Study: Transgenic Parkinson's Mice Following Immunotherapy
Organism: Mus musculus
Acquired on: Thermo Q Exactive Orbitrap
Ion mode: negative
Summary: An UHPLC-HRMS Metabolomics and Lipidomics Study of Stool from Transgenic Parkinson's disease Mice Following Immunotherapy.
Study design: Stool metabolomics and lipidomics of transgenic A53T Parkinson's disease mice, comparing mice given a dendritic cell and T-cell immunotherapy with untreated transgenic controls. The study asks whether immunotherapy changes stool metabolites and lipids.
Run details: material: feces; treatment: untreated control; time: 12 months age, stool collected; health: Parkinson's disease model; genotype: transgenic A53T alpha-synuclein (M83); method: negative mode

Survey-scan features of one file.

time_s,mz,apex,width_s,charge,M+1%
28,238.858,2.3e5,13,-,-
28,473.327,1.7e5,8,1,36
28,449.327,1.3e5,7,1,29
29,240.855,1.6e5,12,-,-
29,394.890,9.4e6,9,-,-
29,656.885,2.5e6,10,1,12
29,598.852,9.5e5,7,1,12
29,462.878,9.0e5,8,1,10
29,326.903,5.0e5,9,1,7
29,318.871,7.5e5,9,1,7
29,734.827,5.5e5,7,-,-
29,454.846,4.4e5,8,-,-
29,590.821,2.7e5,7,-,-
29,502.353,1.4e5,8,1,35
29,582.880,1.2e5,19,-,-
29,682.814,9.8e4,8,-,-
29,461.881,7.2e4,11,-,-
30,588.824,8.4e5,7,-,-
30,792.859,6.8e5,10,1,14
30,724.799,3.6e5,7,1,16
30,300.902,1.5e5,8,-,-
30,928.834,9.6e4,18,-,-
30,938.790,8.8e4,7,-,-
30,530.865,1.2e7,8,1,11
30,666.840,4.3e6,7,1,13
30,802.815,1.2e6,7,1,15
30,288.900,8.6e5,11,-,-
30,395.893,8.3e5,9,-,-
30,528.869,7.7e5,8,-,-
30,392.895,6.0e5,9,-,-
30,321.207,4.4e5,7,1,22
30,290.898,3.9e5,11,-,-
30,664.845,2.6e5,7,-,-
30,534.287,2.0e5,6,1,19
30,608.808,1.5e5,7,1,20
30,676.795,1.2e5,6,-,-
30,800.820,8.7e4,8,-,-
30,735.829,8.2e4,7,1,37
30,520.836,7.5e4,8,-,-
30,436.306,7.2e4,6,-,-
